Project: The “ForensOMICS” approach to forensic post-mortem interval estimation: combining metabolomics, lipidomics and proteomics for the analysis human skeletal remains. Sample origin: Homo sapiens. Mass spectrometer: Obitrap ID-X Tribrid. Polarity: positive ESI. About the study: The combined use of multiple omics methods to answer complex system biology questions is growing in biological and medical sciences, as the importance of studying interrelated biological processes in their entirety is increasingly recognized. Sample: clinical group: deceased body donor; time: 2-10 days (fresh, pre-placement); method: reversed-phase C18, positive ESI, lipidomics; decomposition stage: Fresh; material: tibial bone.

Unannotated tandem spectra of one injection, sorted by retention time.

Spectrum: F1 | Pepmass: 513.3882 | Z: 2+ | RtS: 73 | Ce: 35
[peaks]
133.086: 97, 134.090: 17, 173.458: 100, 177.112: 38,
221.139: 18, 222.142: 11, 329.207: 12, 355.117: 11,
418.685: 14, 618.964: 11

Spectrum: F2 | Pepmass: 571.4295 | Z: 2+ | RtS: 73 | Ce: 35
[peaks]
133.086: 100, 134.089: 17, 164.921: 31, 173.454: 34,
173.464: 70, 177.112: 36, 221.139: 28, 232.908: 31,
300.896: 44, 368.823: 31

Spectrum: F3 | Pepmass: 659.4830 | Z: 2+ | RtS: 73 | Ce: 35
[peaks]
117.091: 17, 133.086: 100, 173.456: 59, 173.465: 24,
177.112: 38, 221.139: 17, 442.811: 9, 828.504: 9,
937.010: 9, 1073.092: 10

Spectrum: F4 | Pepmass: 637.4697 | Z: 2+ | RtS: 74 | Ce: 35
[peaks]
117.091: 17, 133.086: 100, 173.454: 38, 173.463: 76,
177.112: 38, 199.125: 16, 221.139: 36, 341.342: 15,
441.272: 13, 992.749: 14

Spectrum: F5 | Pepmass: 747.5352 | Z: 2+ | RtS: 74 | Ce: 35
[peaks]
130.734: 6, 133.086: 71, 164.259: 7, 173.457: 100,
177.112: 29, 194.093: 7, 220.024: 8, 240.463: 8,
306.321: 8, 441.696: 8

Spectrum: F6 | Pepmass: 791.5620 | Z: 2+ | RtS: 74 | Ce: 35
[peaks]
133.086: 100, 173.456: 99, 173.465: 36, 177.112: 75,
199.126: 18, 221.139: 32, 265.165: 20, 341.343: 18,
353.219: 18, 774.564: 19

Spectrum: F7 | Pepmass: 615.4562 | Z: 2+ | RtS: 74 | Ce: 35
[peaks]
117.091: 9, 133.086: 66, 173.460: 100, 177.112: 32,
184.473: 8, 221.138: 8, 311.422: 7, 364.084: 9,
369.407: 8, 464.669: 8

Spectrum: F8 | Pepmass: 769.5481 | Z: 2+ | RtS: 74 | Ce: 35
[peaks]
133.086: 100, 147.354: 34, 147.363: 19, 173.459: 80,
177.112: 59, 221.139: 22, 341.343: 26, 761.532: 19,
769.551: 18, 1004.623: 18

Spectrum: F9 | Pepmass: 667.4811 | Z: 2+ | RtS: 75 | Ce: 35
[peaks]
133.086: 100, 173.463: 29, 177.112: 49, 199.126: 12,
221.139: 35, 243.152: 14, 283.175: 12, 313.311: 19,
357.337: 14, 828.514: 11

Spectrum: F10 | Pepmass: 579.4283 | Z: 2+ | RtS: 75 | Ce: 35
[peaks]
117.091: 11, 133.086: 100, 155.099: 13, 173.461: 37,
177.112: 61, 199.125: 15, 221.139: 36, 243.152: 10,
283.175: 13, 313.311: 16

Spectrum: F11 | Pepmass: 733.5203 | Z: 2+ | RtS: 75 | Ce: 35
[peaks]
133.086: 86, 173.459: 100, 177.112: 38, 199.628: 8,
221.139: 23, 221.641: 8, 283.175: 10, 313.310: 12,
1098.802: 9, 1229.874: 9

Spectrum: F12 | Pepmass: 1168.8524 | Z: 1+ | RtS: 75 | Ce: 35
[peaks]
133.086: 100, 147.956: 40, 163.004: 38, 265.990: 45,
274.318: 43, 282.936: 51, 314.219: 44, 352.382: 42,
556.458: 43, 1040.883: 55

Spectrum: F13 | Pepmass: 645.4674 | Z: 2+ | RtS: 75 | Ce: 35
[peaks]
117.091: 12, 133.086: 100, 134.089: 15, 173.460: 88,
177.112: 43, 178.116: 12, 221.139: 14, 384.573: 12,
535.648: 12, 700.554: 12

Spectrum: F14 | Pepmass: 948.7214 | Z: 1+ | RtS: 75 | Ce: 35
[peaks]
105.978: 25, 133.086: 100, 177.112: 45, 191.898: 26,
398.781: 28, 408.285: 33, 427.979: 34, 535.149: 32,
570.444: 30, 932.699: 39

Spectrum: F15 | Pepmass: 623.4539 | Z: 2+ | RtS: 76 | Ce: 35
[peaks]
117.091: 13, 133.086: 83, 173.460: 100, 177.112: 32,
221.139: 24, 275.154: 10, 313.310: 14, 368.941: 10,
468.119: 11, 696.441: 10

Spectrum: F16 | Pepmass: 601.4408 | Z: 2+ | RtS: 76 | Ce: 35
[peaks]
133.086: 100, 173.455: 78, 173.464: 80, 177.112: 43,
221.139: 24, 229.695: 18, 357.337: 21, 460.103: 17,
472.359: 18, 955.429: 19

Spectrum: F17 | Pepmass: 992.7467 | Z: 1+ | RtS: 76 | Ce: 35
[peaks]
133.086: 100, 163.161: 32, 177.112: 62, 259.226: 33,
342.346: 36, 397.246: 39, 580.378: 37, 598.114: 35,
797.653: 38, 976.724: 73

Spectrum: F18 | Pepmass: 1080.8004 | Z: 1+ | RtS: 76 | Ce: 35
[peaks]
105.853: 20, 133.086: 100, 133.105: 27, 145.021: 27,
394.950: 37, 763.978: 43, 954.350: 44, 1064.768: 48

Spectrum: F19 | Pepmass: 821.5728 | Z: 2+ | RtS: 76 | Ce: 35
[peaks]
147.339: 25, 147.349: 36, 147.359: 74, 147.368: 30,
173.456: 100, 173.465: 55, 177.112: 58, 221.139: 61,
814.059: 25, 1639.236: 26

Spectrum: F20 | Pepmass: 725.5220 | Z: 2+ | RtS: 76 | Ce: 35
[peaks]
133.086: 100, 173.460: 29, 177.112: 50, 199.125: 19,
221.139: 35, 341.342: 14, 385.369: 14, 725.521: 17,
960.598: 10, 1168.844: 10

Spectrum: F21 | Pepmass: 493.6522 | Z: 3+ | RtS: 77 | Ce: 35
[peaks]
133.086: 100, 173.455: 86, 173.465: 54, 177.112: 58,
186.665: 20, 199.125: 25, 221.139: 31, 227.592: 18,
381.173: 20, 1061.062: 19

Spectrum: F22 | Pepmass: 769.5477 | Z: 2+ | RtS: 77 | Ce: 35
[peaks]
133.086: 100, 173.456: 30, 173.465: 19, 177.112: 40,
199.125: 17, 221.139: 35, 341.342: 19, 353.218: 12,
769.546: 35, 1257.918: 12

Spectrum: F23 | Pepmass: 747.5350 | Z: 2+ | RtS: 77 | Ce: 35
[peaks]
133.086: 100, 134.089: 16, 173.455: 35, 173.465: 30,
177.112: 48, 221.138: 23, 283.176: 12, 731.545: 11,
740.526: 13, 749.536: 19

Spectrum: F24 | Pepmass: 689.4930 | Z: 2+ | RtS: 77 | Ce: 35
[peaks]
124.081: 15, 133.086: 100, 134.089: 14, 173.453: 17,
173.462: 75, 177.112: 46, 178.116: 10, 199.126: 12,
221.139: 15, 283.176: 16

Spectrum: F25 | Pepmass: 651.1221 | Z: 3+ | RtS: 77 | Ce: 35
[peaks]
173.454: 49, 173.464: 59, 177.112: 100, 199.125: 38,
221.139: 45, 1129.703: 18, 1256.904: 83, 1257.903: 51,
1433.110: 19, 1925.403: 30

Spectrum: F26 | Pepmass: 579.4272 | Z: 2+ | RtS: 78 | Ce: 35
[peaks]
133.086: 100, 173.455: 30, 173.464: 28, 177.112: 53,
199.126: 13, 221.139: 34, 243.152: 14, 313.311: 12,
357.336: 10, 920.683: 9

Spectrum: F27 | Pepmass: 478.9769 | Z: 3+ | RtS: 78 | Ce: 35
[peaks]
133.086: 83, 173.454: 35, 173.463: 100, 177.113: 42,
199.126: 25, 221.139: 19, 595.158: 23, 737.512: 22,
745.353: 21, 885.335: 21

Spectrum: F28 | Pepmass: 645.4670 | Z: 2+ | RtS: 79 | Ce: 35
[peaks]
117.091: 15, 133.086: 100, 134.089: 13, 173.457: 54,
177.112: 48, 178.116: 8, 199.627: 10, 221.139: 23,
283.175: 9, 306.852: 11

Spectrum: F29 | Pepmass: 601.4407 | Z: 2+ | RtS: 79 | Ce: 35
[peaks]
133.086: 86, 134.089: 19, 173.461: 100, 177.112: 56,
221.139: 23, 221.641: 14, 357.338: 11, 450.116: 14,
490.075: 11, 555.432: 11

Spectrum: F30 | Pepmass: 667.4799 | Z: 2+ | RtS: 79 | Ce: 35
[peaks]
133.086: 89, 134.089: 22, 147.341: 20, 147.352: 22,
147.361: 38, 147.372: 17, 173.459: 100, 177.112: 49,
221.139: 16, 659.971: 18

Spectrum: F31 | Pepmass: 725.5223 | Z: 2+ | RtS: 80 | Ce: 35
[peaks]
131.070: 8, 133.086: 100, 173.459: 63, 175.097: 10,
177.112: 40, 221.139: 23, 265.165: 12, 341.342: 12,
725.524: 11, 1124.819: 8

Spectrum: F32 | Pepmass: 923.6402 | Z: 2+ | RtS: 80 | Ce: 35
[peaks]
173.460: 100, 177.112: 15, 203.278: 7, 204.057: 7,
242.045: 7, 309.544: 7, 474.477: 8, 479.649: 8,
1358.324: 8, 1826.453: 11

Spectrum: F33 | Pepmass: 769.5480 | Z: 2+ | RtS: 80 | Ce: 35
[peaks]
133.086: 100, 173.456: 34, 173.465: 17, 177.112: 61,
199.126: 12, 221.139: 26, 341.342: 17, 385.371: 12,
761.536: 11, 769.546: 17

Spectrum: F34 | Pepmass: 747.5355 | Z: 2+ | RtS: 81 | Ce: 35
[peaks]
131.070: 10, 133.086: 100, 173.457: 50, 177.112: 60,
199.125: 14, 221.139: 27, 309.191: 10, 341.342: 15,
385.370: 14, 730.538: 12

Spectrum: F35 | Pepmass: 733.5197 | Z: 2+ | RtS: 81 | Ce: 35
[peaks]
133.086: 99, 134.089: 12, 155.099: 10, 173.459: 100,
177.112: 41, 199.126: 11, 221.139: 17, 283.176: 14,
313.310: 13, 725.506: 8

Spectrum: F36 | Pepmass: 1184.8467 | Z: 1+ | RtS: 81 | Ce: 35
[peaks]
114.842: 44, 117.114: 43, 119.948: 41, 133.086: 100,
198.801: 56, 349.341: 65, 664.836: 70, 705.587: 79

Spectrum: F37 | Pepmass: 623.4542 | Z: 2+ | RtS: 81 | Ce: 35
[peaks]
117.091: 11, 133.086: 100, 173.460: 88, 177.112: 44,
199.126: 16, 221.139: 34, 283.175: 12, 313.310: 13,
615.945: 14, 873.543: 14

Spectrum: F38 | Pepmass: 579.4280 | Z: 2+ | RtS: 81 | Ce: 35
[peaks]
117.091: 13, 133.086: 77, 173.458: 100, 177.112: 43,
199.125: 15, 221.139: 26, 309.191: 7, 357.339: 9,
570.915: 12, 740.471: 9

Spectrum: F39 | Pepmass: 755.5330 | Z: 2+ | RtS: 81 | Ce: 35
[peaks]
133.086: 100, 147.356: 31, 147.357: 27, 147.365: 29,
173.454: 33, 173.463: 74, 177.113: 43, 221.139: 19,
348.862: 17, 757.034: 21

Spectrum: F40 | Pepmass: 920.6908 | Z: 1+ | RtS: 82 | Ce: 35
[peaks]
133.086: 100, 232.792: 33, 306.254: 36, 331.260: 35,
801.968: 39, 825.540: 45, 863.982: 35, 881.082: 35,
912.602: 36, 917.819: 40

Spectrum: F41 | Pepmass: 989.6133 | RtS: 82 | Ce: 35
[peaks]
113.023: 20, 133.086: 100, 164.805: 25, 177.112: 67,
259.153: 24, 288.187: 27, 332.958: 24, 380.923: 30,
485.794: 27, 853.018: 28

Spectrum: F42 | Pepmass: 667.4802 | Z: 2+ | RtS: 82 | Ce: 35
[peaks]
131.070: 11, 133.086: 100, 173.456: 65, 173.466: 27,
177.112: 54, 221.139: 21, 243.151: 11, 265.166: 9,
313.312: 18, 546.838: 10

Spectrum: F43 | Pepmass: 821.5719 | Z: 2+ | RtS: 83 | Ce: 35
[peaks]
147.339: 15, 147.349: 20, 147.359: 46, 147.369: 18,
173.460: 100, 177.112: 51, 221.138: 18, 313.311: 24,
828.719: 19, 898.287: 16

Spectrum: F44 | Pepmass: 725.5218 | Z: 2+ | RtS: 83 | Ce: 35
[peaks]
133.086: 100, 134.089: 16, 173.456: 75, 173.466: 25,
177.112: 36, 221.139: 15, 221.640: 12, 283.177: 11,
727.026: 25, 1126.833: 10

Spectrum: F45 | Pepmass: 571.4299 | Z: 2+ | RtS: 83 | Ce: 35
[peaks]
133.086: 90, 164.921: 32, 173.457: 100, 177.112: 62,
221.139: 17, 232.908: 59, 300.896: 49, 368.824: 32,
368.883: 21, 555.439: 19

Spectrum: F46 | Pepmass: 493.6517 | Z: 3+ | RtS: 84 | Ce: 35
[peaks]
133.086: 46, 173.456: 100, 173.465: 57, 177.112: 18,
220.935: 17, 221.138: 15, 266.323: 11, 303.706: 11,
742.093: 11, 1395.300: 12

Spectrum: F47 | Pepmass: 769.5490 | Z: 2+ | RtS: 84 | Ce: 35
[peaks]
133.086: 100, 173.456: 39, 173.465: 17, 177.112: 55,
199.126: 13, 221.139: 28, 283.176: 14, 341.343: 16,
769.550: 16, 1213.874: 11

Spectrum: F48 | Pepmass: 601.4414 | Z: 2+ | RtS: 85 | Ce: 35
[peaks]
117.091: 17, 133.086: 100, 173.458: 84, 177.112: 58,
221.139: 23, 309.191: 15, 353.217: 11, 741.469: 13,
965.722: 12, 1009.745: 17

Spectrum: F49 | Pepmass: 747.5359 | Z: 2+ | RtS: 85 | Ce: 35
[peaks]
133.086: 100, 173.454: 36, 173.463: 91, 177.112: 46,
221.139: 12, 283.176: 13, 731.543: 16, 740.026: 14,
749.039: 17, 749.539: 27

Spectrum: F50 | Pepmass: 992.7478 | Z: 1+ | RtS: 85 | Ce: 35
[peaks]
117.091: 28, 133.086: 100, 177.113: 29, 329.835: 35,
380.116: 30, 476.178: 30, 526.415: 31, 552.734: 33,
732.265: 36, 944.346: 30

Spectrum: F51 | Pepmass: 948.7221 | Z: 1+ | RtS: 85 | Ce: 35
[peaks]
133.086: 100, 177.112: 72, 204.092: 42, 297.318: 42,
361.236: 36, 437.113: 39, 502.001: 39, 579.997: 45,
783.584: 42, 840.012: 45

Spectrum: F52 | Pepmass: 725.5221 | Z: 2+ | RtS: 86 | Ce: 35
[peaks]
133.086: 100, 173.457: 89, 177.112: 53, 199.126: 10,
221.139: 27, 283.175: 9, 341.343: 12, 717.512: 11,
725.523: 16, 1124.832: 10

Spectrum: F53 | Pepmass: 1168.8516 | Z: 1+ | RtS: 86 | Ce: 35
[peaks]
133.086: 100, 177.112: 49, 305.247: 40, 341.341: 52,
476.367: 38, 980.102: 43, 1030.960: 42, 1066.318: 42,
1120.780: 44, 1152.823: 84

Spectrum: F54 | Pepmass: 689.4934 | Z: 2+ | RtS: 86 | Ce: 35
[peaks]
133.086: 47, 134.089: 7, 173.460: 100, 177.112: 26,
186.128: 6, 221.139: 10, 283.175: 7, 530.692: 6,
691.465: 10, 765.188: 6

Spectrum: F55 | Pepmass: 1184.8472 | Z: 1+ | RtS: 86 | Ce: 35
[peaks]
109.013: 48, 133.086: 100, 141.089: 60, 170.895: 65,
219.117: 68, 244.752: 71, 437.394: 87, 506.291: 77,
581.965: 86, 867.261: 83

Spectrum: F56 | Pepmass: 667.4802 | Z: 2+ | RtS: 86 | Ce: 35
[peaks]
133.086: 90, 134.090: 17, 173.455: 100, 173.464: 100,
177.112: 39, 221.139: 36, 346.573: 14, 593.863: 14,
669.422: 18, 1096.942: 14

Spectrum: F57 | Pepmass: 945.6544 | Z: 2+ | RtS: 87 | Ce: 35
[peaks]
150.972: 20, 173.454: 74, 173.464: 100, 177.113: 41,
291.651: 28, 339.629: 25, 1288.470: 30, 1679.881: 29

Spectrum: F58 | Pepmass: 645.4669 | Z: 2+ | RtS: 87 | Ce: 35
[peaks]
133.086: 54, 134.090: 9, 173.457: 100, 173.467: 16,
177.112: 22, 221.139: 14, 306.852: 8, 711.143: 7,
874.550: 9, 1153.155: 8

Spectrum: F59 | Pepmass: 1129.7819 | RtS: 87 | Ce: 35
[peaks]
143.975: 2, 155.081: 3, 242.064: 4, 242.150: 3,
665.995: 3, 1129.780: 100

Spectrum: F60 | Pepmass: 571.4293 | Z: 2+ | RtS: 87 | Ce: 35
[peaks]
133.086: 61, 134.090: 17, 173.457: 100, 173.467: 20,
177.112: 37, 221.138: 16, 232.908: 27, 300.896: 25,
368.883: 18, 555.439: 28

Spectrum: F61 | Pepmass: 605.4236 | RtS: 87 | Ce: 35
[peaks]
84.902: 5, 89.060: 7, 95.017: 4, 242.923: 4,
312.883: 4, 605.425: 100

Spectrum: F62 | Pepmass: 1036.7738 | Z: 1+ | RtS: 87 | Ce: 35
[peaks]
104.476: 8, 128.252: 11, 146.624: 11, 173.454: 52,
173.464: 100, 200.002: 11, 219.436: 13, 246.498: 13,
609.398: 13, 724.318: 14

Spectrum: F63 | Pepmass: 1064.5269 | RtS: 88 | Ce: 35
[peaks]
112.045: 47, 134.144: 57, 222.020: 73, 235.026: 79,
306.798: 73, 306.841: 77, 327.167: 77, 634.665: 100,
910.407: 89, 1057.485: 92

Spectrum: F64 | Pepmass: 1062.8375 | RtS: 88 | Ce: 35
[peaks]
143.082: 69, 171.077: 100, 221.105: 47, 244.865: 47,
264.859: 52, 270.023: 57, 383.798: 65, 411.505: 59,
465.798: 54, 919.831: 57

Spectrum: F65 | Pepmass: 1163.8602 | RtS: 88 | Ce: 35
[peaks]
164.080: 70, 171.077: 100, 203.090: 66, 226.119: 91,
235.043: 66, 336.856: 80, 692.343: 91, 724.747: 79,
792.556: 87, 1046.938: 74

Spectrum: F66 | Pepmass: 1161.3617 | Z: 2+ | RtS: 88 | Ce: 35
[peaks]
171.077: 28, 173.455: 100, 173.465: 61, 195.676: 16,
206.720: 16, 294.011: 16, 345.816: 16, 350.316: 18,
647.105: 18, 1667.385: 19

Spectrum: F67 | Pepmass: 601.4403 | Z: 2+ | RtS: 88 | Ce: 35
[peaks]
133.086: 64, 134.089: 19, 147.344: 17, 147.353: 37,
147.363: 27, 147.373: 19, 173.460: 100, 177.113: 25,
221.138: 19, 603.411: 28

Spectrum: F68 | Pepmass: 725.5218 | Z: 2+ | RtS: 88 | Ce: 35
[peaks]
133.086: 100, 173.454: 20, 173.463: 57, 177.112: 53,
199.126: 11, 221.139: 20, 341.342: 18, 1125.830: 18,
1169.854: 12, 1301.927: 13

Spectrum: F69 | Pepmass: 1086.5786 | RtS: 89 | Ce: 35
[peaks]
113.060: 34, 155.081: 43, 694.918: 48, 716.119: 39,
933.688: 43, 1086.564: 100

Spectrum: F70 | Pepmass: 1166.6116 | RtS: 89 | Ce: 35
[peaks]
171.076: 73, 193.002: 74, 193.212: 79, 205.052: 70,
231.089: 72, 298.372: 72, 396.426: 100, 730.931: 82,
931.993: 79, 1151.915: 88

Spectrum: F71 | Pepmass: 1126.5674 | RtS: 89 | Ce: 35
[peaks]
133.086: 37, 243.256: 35, 279.919: 32, 407.179: 33,
427.482: 34, 1029.752: 40, 1065.171: 37, 1102.014: 44,
1103.900: 36, 1126.579: 100

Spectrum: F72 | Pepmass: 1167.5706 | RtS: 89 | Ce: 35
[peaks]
110.035: 33, 171.076: 56, 219.041: 57, 240.968: 47,
458.799: 49, 745.912: 57, 923.302: 61, 1161.898: 64,
1167.585: 100

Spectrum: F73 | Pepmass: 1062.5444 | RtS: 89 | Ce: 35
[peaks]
171.076: 44, 178.100: 23, 188.781: 22, 191.240: 24,
196.915: 22, 225.101: 24, 438.956: 31, 581.776: 30,
832.423: 31, 1062.540: 100

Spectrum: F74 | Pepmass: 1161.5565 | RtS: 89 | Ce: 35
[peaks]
155.082: 60, 171.077: 65, 195.838: 57, 446.915: 59,
606.109: 57, 725.688: 57, 956.617: 62, 1066.541: 69,
1128.549: 92, 1155.546: 100

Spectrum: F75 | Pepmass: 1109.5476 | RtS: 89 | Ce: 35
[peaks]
112.061: 14, 167.904: 18, 226.119: 23, 245.983: 20,
384.226: 24, 464.028: 20, 714.444: 21, 1109.564: 100

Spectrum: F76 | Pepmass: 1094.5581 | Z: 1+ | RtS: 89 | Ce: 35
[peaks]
171.077: 28, 258.024: 26, 458.497: 27, 589.238: 29,
812.896: 31, 845.626: 33, 889.023: 30, 1070.401: 30,
1088.578: 29, 1094.559: 100

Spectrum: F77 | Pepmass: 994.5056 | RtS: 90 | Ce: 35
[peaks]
171.077: 61, 177.113: 42, 560.268: 36, 570.260: 38,
579.846: 39, 601.411: 40, 664.282: 39, 839.668: 38,
988.823: 56, 994.501: 100

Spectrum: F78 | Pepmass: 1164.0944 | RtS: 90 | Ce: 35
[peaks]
127.087: 56, 129.102: 50, 171.077: 100, 402.038: 51,
482.409: 50, 529.739: 49, 736.396: 54, 891.005: 57,
987.337: 53, 1157.945: 68

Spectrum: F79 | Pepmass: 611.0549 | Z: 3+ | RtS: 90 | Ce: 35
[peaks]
173.458: 100, 175.097: 9, 177.112: 30, 199.126: 18,
199.628: 7, 221.138: 16, 243.152: 10, 283.176: 7,
1375.706: 8, 1652.753: 7

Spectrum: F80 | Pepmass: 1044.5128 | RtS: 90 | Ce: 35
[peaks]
171.076: 30, 226.119: 20, 256.846: 19, 453.971: 20,
621.810: 22, 623.432: 21, 795.731: 22, 800.135: 22,
878.073: 19, 1044.527: 100

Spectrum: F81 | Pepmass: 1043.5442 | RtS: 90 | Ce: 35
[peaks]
127.087: 54, 129.102: 64, 155.082: 56, 171.077: 100,
235.762: 59, 242.114: 86, 311.140: 69, 535.367: 67,
677.341: 76, 770.866: 80

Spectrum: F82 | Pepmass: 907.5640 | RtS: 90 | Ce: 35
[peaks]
123.156: 17, 133.086: 100, 143.137: 15, 177.112: 27,
195.851: 19, 231.153: 18, 325.692: 24, 338.968: 21,
459.102: 24, 902.684: 24

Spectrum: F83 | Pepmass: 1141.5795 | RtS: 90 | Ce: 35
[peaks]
118.129: 42, 118.159: 44, 133.086: 100, 134.826: 42,
165.974: 48, 171.076: 67, 177.113: 87, 226.120: 75,
529.564: 67, 971.989: 68

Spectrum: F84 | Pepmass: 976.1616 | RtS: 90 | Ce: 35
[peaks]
98.980: 53, 129.102: 82, 135.880: 65, 171.077: 91,
212.104: 78, 317.276: 84, 445.785: 100, 595.330: 89,
634.436: 81, 644.094: 96

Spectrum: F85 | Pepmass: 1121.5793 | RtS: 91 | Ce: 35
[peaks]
127.086: 65, 143.081: 77, 171.077: 100, 251.148: 60,
568.002: 60, 765.385: 62, 974.528: 61, 1012.155: 72,
1072.858: 79, 1089.022: 61

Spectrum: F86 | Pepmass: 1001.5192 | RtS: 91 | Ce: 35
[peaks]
127.086: 64, 155.082: 100, 169.134: 68, 217.215: 62,
226.118: 78, 319.322: 62, 541.384: 73, 607.820: 68,
802.957: 70, 837.125: 66

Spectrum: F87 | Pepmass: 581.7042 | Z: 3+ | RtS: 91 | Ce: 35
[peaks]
155.099: 27, 173.454: 58, 173.464: 81, 177.112: 100,
199.126: 32, 221.139: 52, 243.151: 21, 265.165: 25,
283.176: 27, 353.217: 22

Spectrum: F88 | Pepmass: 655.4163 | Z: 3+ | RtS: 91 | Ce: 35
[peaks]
173.455: 100, 173.465: 91, 177.112: 96, 221.139: 22,
287.392: 22, 339.718: 23, 837.417: 22, 872.550: 22,
931.943: 20, 1180.732: 22

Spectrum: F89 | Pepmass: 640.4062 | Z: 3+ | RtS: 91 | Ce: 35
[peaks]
173.453: 15, 173.462: 100, 177.112: 39, 199.126: 11,
221.139: 27, 243.152: 9, 283.176: 9, 309.191: 9,
371.228: 9, 623.510: 42

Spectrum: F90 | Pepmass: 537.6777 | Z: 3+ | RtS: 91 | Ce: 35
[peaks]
147.354: 40, 147.363: 26, 173.454: 41, 173.464: 46,
177.112: 100, 199.126: 41, 199.627: 25, 221.138: 90,
243.152: 33, 679.416: 27

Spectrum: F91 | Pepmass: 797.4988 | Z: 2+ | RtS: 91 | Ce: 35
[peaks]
133.086: 100, 171.076: 9, 173.460: 76, 177.112: 56,
221.139: 28, 229.652: 12, 283.176: 15, 309.191: 9,
770.017: 9, 1312.805: 15

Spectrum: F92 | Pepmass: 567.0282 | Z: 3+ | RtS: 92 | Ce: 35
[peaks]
173.456: 93, 173.465: 43, 175.097: 24, 177.112: 100,
199.126: 51, 221.139: 73, 283.176: 23, 353.218: 28,
679.411: 21, 1374.447: 18

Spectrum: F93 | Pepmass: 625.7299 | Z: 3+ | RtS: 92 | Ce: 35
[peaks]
173.454: 44, 173.463: 100, 177.112: 39, 199.126: 19,
221.139: 26, 229.652: 12, 243.152: 12, 270.841: 12,
283.174: 11, 438.832: 12

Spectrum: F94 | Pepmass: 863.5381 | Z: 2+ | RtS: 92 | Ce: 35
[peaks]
147.354: 53, 147.363: 29, 155.082: 23, 173.456: 100,
173.466: 35, 177.112: 85, 199.126: 30, 221.139: 25,
226.119: 28, 327.201: 29

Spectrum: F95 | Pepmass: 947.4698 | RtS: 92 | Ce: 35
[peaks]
108.998: 46, 110.100: 41, 112.134: 44, 131.090: 57,
133.838: 56, 161.128: 70, 171.077: 100, 253.840: 73,
257.003: 77, 754.564: 82

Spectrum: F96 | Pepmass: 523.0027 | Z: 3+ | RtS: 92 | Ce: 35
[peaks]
133.086: 100, 155.100: 8, 173.454: 13, 173.463: 40,
177.112: 50, 199.126: 25, 221.139: 42, 251.665: 9,
283.176: 12, 784.492: 7

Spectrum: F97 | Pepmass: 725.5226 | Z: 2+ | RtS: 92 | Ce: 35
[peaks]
133.086: 51, 173.458: 100, 177.112: 19, 199.125: 7,
221.139: 13, 341.343: 9, 548.161: 7, 611.779: 6,
854.422: 7, 1213.878: 7

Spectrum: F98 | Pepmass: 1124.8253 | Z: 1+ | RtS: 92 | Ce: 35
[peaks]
127.086: 52, 133.086: 100, 155.082: 51, 171.077: 65,
311.696: 51, 631.371: 58, 653.669: 54, 815.053: 50,
912.623: 57, 1108.817: 67

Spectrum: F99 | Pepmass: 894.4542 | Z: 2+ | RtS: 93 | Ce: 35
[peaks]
147.355: 20, 147.366: 11, 171.077: 10, 173.453: 12,
173.463: 38, 226.119: 10, 788.114: 9, 862.429: 11,
894.450: 100, 1724.290: 8

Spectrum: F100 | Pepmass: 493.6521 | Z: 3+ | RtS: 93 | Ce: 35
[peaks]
133.086: 100, 155.099: 8, 173.452: 10, 173.462: 42,
177.112: 50, 199.126: 15, 221.139: 27, 243.152: 12,
723.440: 9, 819.131: 8
